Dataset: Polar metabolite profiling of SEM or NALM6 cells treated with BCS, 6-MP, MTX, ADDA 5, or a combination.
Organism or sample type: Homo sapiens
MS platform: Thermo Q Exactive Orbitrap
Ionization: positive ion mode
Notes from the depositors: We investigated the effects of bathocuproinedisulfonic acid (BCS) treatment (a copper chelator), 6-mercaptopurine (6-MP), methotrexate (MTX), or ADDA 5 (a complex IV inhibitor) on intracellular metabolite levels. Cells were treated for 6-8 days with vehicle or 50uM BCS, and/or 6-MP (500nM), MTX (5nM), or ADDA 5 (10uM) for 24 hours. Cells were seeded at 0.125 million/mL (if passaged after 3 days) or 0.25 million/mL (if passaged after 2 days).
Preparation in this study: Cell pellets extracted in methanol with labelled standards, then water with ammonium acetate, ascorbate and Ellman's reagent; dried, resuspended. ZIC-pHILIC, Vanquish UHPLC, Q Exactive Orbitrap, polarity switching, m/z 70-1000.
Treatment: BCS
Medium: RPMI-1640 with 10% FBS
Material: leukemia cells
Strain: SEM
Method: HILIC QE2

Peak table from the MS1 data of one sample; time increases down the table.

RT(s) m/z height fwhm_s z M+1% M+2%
679 706.014 1.0e6 13 1 31 18
679 157.061 2.4e5 18 - - -
679 882.057 1.3e5 7 - - -
679 260.196 1.3e5 16 - - -
679 200.067 1.3e5 12 - - -
680 116.034 1.5e6 13 - - -
680 353.093 9.1e5 12 - - -
680 74.024 8.4e5 13 - - -
680 131.045 6.5e5 13 - - -
680 206.113 5.8e5 33 - - -
680 359.069 4.5e5 16 - - -
680 375.075 3.9e5 12 - - -
680 155.081 2.7e5 31 - - -
680 375.063 2.1e5 9 - - -
680 178.048 2.0e5 12 - - -
680 355.097 1.5e5 27 - - -
682 156.026 4.9e5 12 - - -
682 222.108 2.4e5 16 - - -
682 215.006 2.0e5 15 - - -
682 243.026 1.7e5 12 - - -
683 211.035 3.5e5 13 - - -
683 181.024 2.4e5 15 - - -
683 744.081 1.6e5 10 - - -
683 319.113 1.5e5 15 - - -
685 362.119 1.2e6 15 1 12 -
685 269.038 2.8e5 15 - - -
685 167.154 2.3e5 209 - - -
685 334.087 2.3e5 21 - - -
685 184.181 2.2e5 496 - - -
686 375.114 4.1e5 15 - - -
686 391.043 3.5e5 16 - - -
686 202.035 2.0e5 18 - - -
688 365.069 4.6e5 13 - - -
688 470.080 2.8e5 16 - - -
688 307.065 2.3e5 13 - - -
688 360.113 2.2e5 15 - - -
688 308.061 1.7e5 41 - - -
689 277.103 1.5e6 12 1 10 -
689 262.056 1.4e5 50 - - -
689 243.050 1.3e5 34 - - -
691 470.114 2.3e5 21 - - -
691 484.276 1.7e5 15 - - -
691 477.099 1.4e5 33 - - -
692 242.642 1.5e6 15 2 23 -
692 350.155 4.2e5 12 - - -
692 495.109 2.6e5 27 - - -
692 442.063 2.2e5 43 - - -
692 287.087 1.9e5 15 - - -
692 343.053 1.7e5 12 - - -
694 231.011 9.0e5 22 - - -
694 230.027 8.8e5 22 - - -
694 189.051 6.6e5 28 - - -
694 231.061 5.8e5 37 - - -
694 361.087 3.7e5 22 - - -
694 129.018 2.7e5 33 - - -
694 162.040 2.3e5 40 - - -
695 404.024 3.0e5 16 - - -
695 576.131 1.7e5 22 - - -
695 290.145 1.4e5 12 - - -
697 147.029 7.2e5 37 - - -
697 451.119 6.4e5 18 1 18 -
697 181.008 4.3e5 18 - - -
697 183.040 3.3e5 18 - - -
697 251.027 3.3e5 15 - - -
697 645.130 2.6e5 15 1 33 -
697 252.993 1.8e5 24 - - -
697 144.029 1.3e5 40 - - -
698 246.001 2.1e5 25 - - -
698 513.120 1.9e5 36 - - -
698 410.092 1.4e5 21 - - -
700 537.038 1.8e5 31 - - -
701 434.092 2.0e5 21 - - -
701 474.085 1.9e5 18 - - -
703 346.087 9.3e5 16 1 12 -
703 469.130 2.0e5 21 - - -
704 405.075 1.9e5 16 - - -
704 275.050 1.8e5 13 - - -
704 267.118 1.6e5 25 - - -
704 437.104 1.6e5 31 - - -
706 236.124 1.6e6 21 1 8 -
706 260.040 1.1e6 12 1 9 -
706 274.066 1.7e5 13 - - -
706 444.078 1.3e5 9 - - -
707 383.092 5.4e5 34 1 13 -
707 386.080 4.4e5 12 - - -
707 302.098 3.9e5 13 - - -
707 617.947 3.4e5 31 - - -
707 740.009 3.1e5 13 1 36 -
707 336.092 2.4e5 18 - - -
707 174.998 2.2e5 22 - - -
707 172.024 2.2e5 37 - - -
707 354.102 1.6e5 24 - - -
707 211.019 1.5e5 24 - - -
707 618.323 1.4e5 24 - - -
709 320.108 4.5e5 13 - - -
709 319.065 4.1e5 107 - - -
709 598.000 2.5e5 22 1 26 -
709 238.038 2.3e5 10 - - -
709 360.053 2.3e5 37 - - -
709 233.027 2.2e5 12 - - -
709 268.066 1.8e5 22 - - -
710 319.076 5.1e5 16 - - -
710 240.050 3.1e5 12 - - -
710 344.108 2.6e5 15 - - -
710 269.038 2.1e5 16 - - -
712 338.071 4.6e5 22 1 13 -
712 220.093 3.7e5 13 - - -
712 323.045 3.3e5 10 - - -
712 165.051 3.1e5 15 - - -
712 465.033 2.4e5 15 - - -
712 226.034 1.8e5 13 - - -
712 706.224 1.8e5 39 - - -
712 200.040 1.7e5 12 - - -
712 274.040 1.5e5 12 - - -
712 211.035 1.3e5 18 - - -
713 244.045 7.6e5 12 1 10 -
713 348.055 5.6e5 22 1 11 -
713 443.051 4.9e5 12 1 28 -
713 613.157 3.8e5 16 1 26 -
713 289.066 3.3e5 21 - - -
713 617.821 3.0e5 27 - - -
713 156.991 2.3e5 13 - - -
713 124.024 1.3e5 16 - - -
715 195.025 1.0e6 15 - - -
715 176.103 5.0e5 109 - - -
715 82.014 3.2e5 15 - - -
715 124.041 2.6e5 15 - - -
715 506.077 2.1e5 16 - - -
715 115.039 1.4e5 39 - - -
716 164.067 1.1e6 15 1 10 16
716 619.165 5.5e5 13 1 22 -
716 184.108 4.6e5 115 - - -
716 618.072 3.4e5 25 - - -
716 236.051 2.3e5 13 - - -
716 618.197 2.2e5 36 - - -
716 705.938 1.9e5 19 - - -
716 197.023 1.7e5 13 - - -
716 203.150 1.6e5 16 - - -
716 259.092 1.3e5 13 - - -
718 253.103 7.2e5 52 - - -
718 706.081 2.5e5 6 - - -
718 265.066 2.1e5 15 - - -
719 126.055 8.4e5 36 - - -
719 144.066 7.6e5 36 1 7 -
719 190.119 2.3e5 54 - - -
719 590.089 1.9e5 13 - - -
720 388.048 6.2e5 18 1 16 -
720 248.076 4.3e5 15 - - -
720 454.096 2.8e5 13 - - -
720 344.058 2.5e5 22 - - -
720 467.114 1.9e5 57 - - -
723 263.087 3.8e5 13 - - -
723 245.076 2.6e5 12 - - -
726 475.082 3.6e5 33 1 22 -
726 249.071 3.5e5 12 - - -
726 603.141 1.6e5 20 - - -
729 716.981 1.6e5 17 - - -
729 617.696 1.6e5 37 - - -
729 706.367 1.5e5 11 - - -
731 547.972 1.0e6 17 1 24 16
731 444.031 6.9e5 29 1 13 -
731 506.959 3.0e5 20 - - -
731 199.108 1.3e5 79 - - -
733 506.944 1.4e6 17 1 24 15
733 502.002 1.1e6 17 1 11 -
733 613.124 8.4e5 23 1 28 -
733 523.971 2.8e5 18 1 27 -
733 320.108 2.7e5 15 - - -
733 386.080 2.1e5 18 - - -
733 505.094 1.3e5 32 - - -
733 528.926 1.3e5 20 - - -
737 384.076 5.0e5 35 1 16 -
739 307.077 1.7e6 14 1 11 -
739 320.061 8.5e5 15 1 11 -
739 176.995 2.1e5 15 - - -
739 310.008 1.6e5 15 - - -
739 389.032 1.5e5 18 - - -
740 305.061 1.5e5 14 - - -
740 227.030 1.3e5 14 - - -
740 356.082 1.3e5 20 - - -
742 245.040 3.0e5 14 - - -
742 292.982 1.5e5 15 - - -
743 362.985 1.9e5 18 - - -
743 337.135 1.9e5 27 - - -
745 322.992 5.6e5 21 - - -
745 341.003 1.9e5 20 - - -
746 606.084 2.8e5 14 1 20 -
746 507.055 1.9e5 27 - - -
748 362.082 6.8e5 14 1 12 -
748 396.076 1.8e5 38 - - -
749 621.568 1.5e5 45 - - -
751 461.103 4.1e5 17 1 18 -
752 483.991 1.3e6 18 1 10 3
752 505.959 7.2e5 18 - - -
752 507.109 2.0e5 35 - - -
752 546.987 1.5e5 17 - - -
755 383.022 2.5e5 20 - - -
755 621.317 2.5e5 36 - - -
755 378.066 1.9e5 32 - - -
757 621.192 1.8e5 21 2 87 -
